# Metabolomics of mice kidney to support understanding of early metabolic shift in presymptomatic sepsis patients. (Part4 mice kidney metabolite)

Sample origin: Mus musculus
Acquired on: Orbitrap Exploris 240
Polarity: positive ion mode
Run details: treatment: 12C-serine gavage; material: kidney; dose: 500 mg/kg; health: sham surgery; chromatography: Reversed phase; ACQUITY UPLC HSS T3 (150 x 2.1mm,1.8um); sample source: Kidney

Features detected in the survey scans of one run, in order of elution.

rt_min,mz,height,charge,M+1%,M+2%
1.65,116.107,4.2e5,-,-,-
1.67,175.108,7.2e5,1,9,-
1.67,217.118,4.2e5,1,9,-
1.68,174.112,4.6e5,-,-,-
1.68,187.058,1.8e5,-,-,-
1.68,217.068,1.7e5,-,-,-
1.69,246.108,1.6e5,-,-,-
1.70,303.166,6.0e5,-,-,-
1.72,89.964,6.1e5,-,-,-
1.72,188.115,2.2e5,2,20,-
1.72,375.224,1.9e5,1,17,-
1.73,74.096,1.6e6,1,5,-
1.73,117.959,1.3e6,-,-,-
1.74,248.113,5.7e5,1,9,-
1.74,189.123,5.3e5,1,10,-
1.74,141.066,3.8e5,-,-,-
1.76,127.073,2.3e5,-,-,-
1.76,204.147,1.6e5,-,-,-
1.78,144.048,4.2e5,-,-,-
1.78,117.066,2.6e5,-,-,-
1.79,187.108,1.2e6,1,9,-
1.79,176.139,6.3e5,1,8,-
1.79,232.129,5.5e5,1,9,-
1.79,171.076,1.8e5,-,-,-
1.79,179.128,1.7e5,-,-,-
1.80,117.959,1.4e6,-,-,-
1.80,72.080,3.5e5,-,-,-
1.80,173.092,2.2e5,-,-,-
1.81,229.129,1.6e6,1,11,-
1.81,229.118,1.5e6,1,11,-
1.81,399.145,1.4e6,1,15,4
1.81,278.117,6.0e5,-,-,-
1.81,360.224,4.1e5,1,17,-
1.81,263.124,3.3e5,-,-,-
1.82,123.055,7.4e5,1,9,-
1.82,269.113,7.3e5,1,12,-
1.82,324.059,3.8e5,1,18,-
1.84,253.129,1.6e6,1,11,-
1.84,255.098,1.2e6,1,14,-
1.84,73.084,1.0e6,-,-,-
1.84,218.011,8.2e5,1,5,7
1.84,289.085,5.8e5,-,-,-
1.84,406.163,5.2e5,-,-,-
1.84,405.156,5.0e5,-,-,-
1.84,301.151,4.6e5,1,12,-
1.84,73.969,3.1e5,-,-,-
1.84,235.119,2.4e5,-,-,-
1.85,160.133,5.8e5,1,7,-
1.85,176.164,3.2e5,-,-,-
1.85,116.107,2.4e5,-,-,-
1.86,278.153,6.7e5,1,15,-
1.86,177.087,6.2e5,-,-,-
1.87,80.049,1.7e6,1,6,-
1.87,181.120,3.5e5,2,15,-
1.88,144.048,1.3e6,-,-,-
1.88,222.113,1.0e6,1,14,5
1.88,101.060,4.0e5,-,-,-
1.88,104.071,3.8e5,-,-,-
1.88,100.076,2.5e5,-,-,-
1.88,287.117,1.7e5,-,-,-
1.89,358.113,1.8e6,1,15,-
1.89,117.959,1.2e6,-,-,-
1.89,256.275,5.7e5,-,-,-
1.89,245.113,3.3e5,-,-,-
1.89,167.091,3.2e5,1,8,-
1.89,140.143,2.8e5,-,-,-
1.89,173.165,2.5e5,-,-,-
1.89,207.098,2.5e5,-,-,-
1.89,255.145,2.2e5,-,-,-
1.91,233.113,2.2e5,-,-,-
1.91,244.111,2.2e5,-,-,-
1.92,134.081,5.5e5,-,-,-
1.92,246.156,5.1e5,-,-,-
1.92,185.128,2.6e5,2,19,-
1.92,369.250,2.6e5,1,19,-
1.92,174.087,2.0e5,-,-,-
1.93,273.156,3.9e5,-,-,-
1.93,118.123,3.9e5,-,-,-
1.93,276.155,1.6e5,-,-,-
1.94,84.044,1.8e6,1,4,-
1.94,145.050,1.0e6,1,6,-
1.94,184.058,2.3e5,-,-,-
1.94,262.001,2.0e5,-,-,-
1.95,289.187,3.5e5,-,-,-
1.95,287.135,2.8e5,-,-,-
1.95,75.026,2.3e5,-,-,-
1.96,246.181,6.1e5,1,10,-
1.96,173.092,4.3e5,1,7,-
1.96,335.135,2.3e5,1,17,-
1.96,76.039,1.9e5,-,-,-
1.98,212.113,8.8e5,1,6,-
1.98,276.167,5.3e5,-,-,-
1.98,132.958,2.7e5,-,-,-
1.98,180.087,2.0e5,-,-,-
1.99,217.068,1.2e6,1,7,-
1.99,263.124,4.1e5,-,-,-
1.99,85.028,1.6e5,-,-,-
2.00,272.172,3.2e5,1,11,-
2.00,163.060,2.0e5,-,-,-
2.01,146.027,1.4e6,1,5,5
2.01,203.053,1.6e5,-,-,-
2.03,130.086,5.2e5,1,6,-
2.03,259.092,2.0e5,-,-,-
2.03,264.873,1.7e5,-,-,-
2.04,360.142,8.1e5,1,13,-
2.04,100.039,1.6e5,-,-,-
2.05,229.227,1.7e5,-,-,-
2.08,144.065,1.0e6,1,6,-
2.08,189.087,3.6e5,1,7,-
2.08,172.060,1.8e5,-,-,-
2.08,262.176,1.8e5,-,-,-
2.09,162.076,1.7e6,1,6,-
2.09,232.165,6.0e5,1,10,-
2.09,189.073,3.1e5,1,8,-
2.09,102.055,1.6e5,-,-,-
2.10,190.964,1.5e6,1,3,4
2.10,162.969,3.9e5,-,-,-
2.10,144.958,3.3e5,-,-,-
2.10,115.050,2.3e5,-,-,-
2.10,234.990,2.2e5,-,-,-
2.10,133.061,1.7e5,-,-,-
2.11,308.899,1.9e5,1,10,11
2.11,208.974,1.8e5,-,-,-
2.12,233.113,1.0e6,1,10,-
2.12,89.964,5.3e5,-,-,-
2.14,264.101,1.7e5,-,-,-
2.15,117.959,1.4e6,-,-,-
2.16,80.049,5.1e5,-,-,-
2.16,176.984,2.4e5,-,-,-
2.16,146.118,2.3e5,1,10,-
2.18,189.123,5.9e5,1,10,-
2.18,230.113,2.6e5,1,12,-
2.19,148.060,1.9e5,-,-,-
2.22,219.134,1.7e6,1,9,1
2.23,141.959,2.8e5,-,-,-
2.27,117.959,1.2e6,-,-,-
2.27,89.964,6.1e5,-,-,-
2.27,457.169,5.5e5,1,22,8
2.27,229.088,2.2e5,2,19,-
2.30,158.118,8.5e5,1,8,-
2.33,117.959,1.3e6,-,-,-
2.34,353.029,3.7e5,-,-,-
2.34,249.983,3.6e5,1,7,9
2.34,102.055,2.8e5,-,-,-
2.42,274.187,1.3e6,1,11,-
2.42,194.637,1.6e5,2,20,-
2.43,89.964,6.8e5,-,-,-
2.43,69.045,4.3e5,-,-,-
2.46,117.958,1.6e6,-,-,-
2.46,73.969,3.7e5,-,-,-
2.46,250.128,1.8e5,1,19,-
2.47,80.049,3.9e5,-,-,-
2.48,145.049,1.2e6,1,6,-
2.48,85.028,1.1e6,1,5,-
2.48,205.121,4.1e5,-,-,-
2.49,141.066,4.1e5,-,-,-
2.49,113.034,2.9e5,1,8,13
2.50,161.092,6.8e5,1,7,-
2.50,260.197,3.7e5,1,13,-
2.51,113.034,5.7e5,1,4,-
2.51,212.959,1.9e5,-,-,-
2.55,276.101,3.6e5,1,12,-
2.60,84.044,7.2e5,1,14,-
2.60,135.059,1.8e5,-,-,-
2.61,117.959,1.5e6,-,-,-
2.61,191.103,3.7e5,1,8,-
2.61,80.049,3.7e5,-,-,-
2.61,120.065,1.8e5,-,-,-
2.63,218.114,3.6e5,1,7,-
2.63,200.103,3.0e5,1,8,-
2.63,201.087,2.7e5,1,8,-
2.64,259.092,3.7e5,1,12,-
2.64,152.032,2.6e5,-,-,-
2.64,229.975,2.4e5,-,-,-
2.65,304.150,7.0e5,1,12,-
2.65,286.140,3.2e5,1,9,-
2.67,269.161,1.8e5,-,-,-
2.68,306.160,3.5e5,1,12,5
2.68,86.096,2.3e5,-,-,-
2.70,148.043,2.8e5,1,5,6
2.73,260.197,1.4e6,1,13,1
2.76,229.155,2.2e5,1,11,-
2.79,89.964,7.4e5,-,-,-
2.79,269.161,3.6e5,1,12,-
2.81,69.045,4.2e5,-,-,-
2.82,309.138,1.6e6,1,15,5
2.82,188.074,9.1e5,1,7,4
2.85,146.092,4.1e5,-,-,-
2.86,115.039,8.9e5,1,5,-
2.86,85.028,7.0e5,1,4,-
2.86,182.102,4.1e5,1,7,-
2.86,69.033,2.2e5,-,-,-
2.86,87.044,2.0e5,-,-,-
2.87,73.028,4.4e5,1,3,-
2.87,80.049,4.2e5,-,-,-
2.87,97.028,2.8e5,-,-,-
2.87,265.001,2.2e5,1,9,11
2.87,132.065,2.1e5,-,-,-
2.94,192.159,1.7e5,1,9,-
2.95,139.050,1.9e5,-,-,-
